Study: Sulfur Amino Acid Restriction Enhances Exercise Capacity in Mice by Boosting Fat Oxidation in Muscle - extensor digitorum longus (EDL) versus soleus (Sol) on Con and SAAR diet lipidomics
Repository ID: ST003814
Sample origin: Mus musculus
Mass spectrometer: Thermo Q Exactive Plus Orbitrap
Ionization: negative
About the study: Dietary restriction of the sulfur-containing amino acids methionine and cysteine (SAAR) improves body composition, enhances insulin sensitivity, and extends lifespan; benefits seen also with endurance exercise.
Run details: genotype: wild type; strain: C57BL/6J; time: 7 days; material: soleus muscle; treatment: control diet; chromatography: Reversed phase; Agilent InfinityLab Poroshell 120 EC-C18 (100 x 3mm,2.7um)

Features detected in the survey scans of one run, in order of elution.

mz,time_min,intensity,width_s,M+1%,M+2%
227.093,15.70,2.3e5,11,-,-
315.145,15.70,2.3e5,11,-,-
691.662,15.70,2.3e5,11,-,-
955.845,15.70,2.3e5,11,66,-
241.108,15.70,2.3e5,13,-,-
626.530,15.70,2.3e5,6,-,-
397.226,15.70,2.1e5,7,-,-
677.681,15.70,2.1e5,7,-,-
463.378,15.70,2.0e5,10,-,-
259.155,15.70,2.0e5,10,-,-
287.114,15.70,2.0e5,15,-,-
257.176,15.70,2.0e5,10,-,-
271.192,15.70,1.9e5,7,-,-
301.202,15.70,1.8e5,11,-,-
313.239,15.70,1.7e5,18,-,-
357.192,15.70,1.7e5,14,-,-
287.150,15.70,1.7e5,13,-,-
285.134,15.70,1.6e5,13,-,-
255.124,15.70,1.6e5,10,-,-
271.155,15.70,1.6e5,10,-,-
387.203,15.70,1.6e5,10,-,-
331.140,15.70,1.5e5,14,-,-
794.688,15.70,1.5e5,7,-,-
283.192,15.70,1.5e5,18,-,-
359.171,15.70,1.4e5,11,-,-
283.119,15.70,1.4e5,21,-,-
331.177,15.70,1.4e5,7,-,-
663.969,15.70,1.4e5,43,-,-
223.134,15.70,1.4e5,18,-,-
317.161,15.70,1.3e5,10,-,-
206.906,15.70,1.3e5,8,-,-
677.646,15.70,1.3e5,11,-,-
213.113,15.70,1.2e5,14,-,-
295.155,15.70,1.2e5,10,-,-
551.541,15.70,1.2e5,31,-,-
211.134,15.70,1.2e5,19,-,-
473.400,15.73,5.9e5,7,-,-
774.637,15.73,5.7e5,14,34,-
831.663,15.73,5.4e5,8,-,-
771.632,15.73,5.4e5,11,56,-
745.609,15.73,4.6e5,15,-,-
903.633,15.73,3.9e5,7,55,-
672.568,15.73,3.7e5,6,-,-
614.529,15.73,2.8e5,15,-,-
229.145,15.73,2.8e5,11,-,-
664.965,15.73,2.5e5,19,-,-
257.103,15.73,2.2e5,14,-,-
315.181,15.73,2.1e5,14,-,-
281.176,15.73,1.9e5,17,-,-
345.156,15.73,1.6e5,13,-,-
998.868,15.73,1.4e5,15,-,-
734.951,15.73,1.4e5,13,-,-
369.301,15.73,1.2e5,13,-,-
327.254,15.73,1.2e5,11,-,-
317.125,15.73,1.1e5,8,-,-
629.549,15.75,9.2e5,7,42,-
602.530,15.75,7.7e5,10,38,27
758.571,15.75,4.2e5,13,-,-
696.614,15.75,3.6e5,10,45,-
641.549,15.75,3.3e5,15,44,-
659.551,15.75,1.6e5,24,-,-
683.594,15.75,1.6e5,27,-,-
495.442,15.75,1.5e5,26,-,-
831.557,15.75,1.3e5,34,-,-
861.643,15.77,7.7e5,24,59,-
728.596,15.77,3.9e5,8,40,-
870.866,15.77,2.5e5,11,-,-
725.620,15.80,8.2e5,13,-,-
969.668,15.80,1.1e5,11,-,-
741.321,15.82,8.1e5,14,35,-
940.670,15.82,3.1e5,11,52,-
597.584,15.82,2.5e5,38,48,-
553.447,15.82,2.2e5,8,-,-
797.648,15.84,7.4e5,11,-,-
929.648,15.84,3.6e5,15,80,61
813.597,15.84,2.2e5,14,54,-
645.620,15.84,1.8e5,8,57,-
676.589,15.84,1.4e5,8,-,-
565.557,15.84,1.2e5,22,-,-
971.652,15.84,1.1e5,10,-,-
723.537,15.86,7.5e5,11,49,-
714.302,15.86,3.7e5,14,36,49
563.552,15.86,3.1e5,10,-,-
745.708,15.86,3.0e5,13,54,-
677.547,15.86,1.9e5,7,-,-
505.499,15.86,1.8e5,11,-,-
959.721,15.86,1.4e5,31,-,-
702.497,15.86,1.4e5,15,-,-
638.573,15.89,9.2e5,11,47,-
810.563,15.89,8.7e5,11,48,17
675.477,15.89,3.3e5,10,52,30
609.559,15.89,2.5e5,10,45,-
824.664,15.89,2.5e5,13,52,-
892.566,15.89,1.1e5,7,-,-
786.519,15.91,1.9e5,10,50,-
887.655,15.91,1.7e5,17,-,-
789.526,15.91,1.1e5,27,-,-
695.528,15.93,8.1e5,10,39,10
627.477,15.93,7.8e5,10,40,35
698.504,15.93,5.1e5,10,-,-
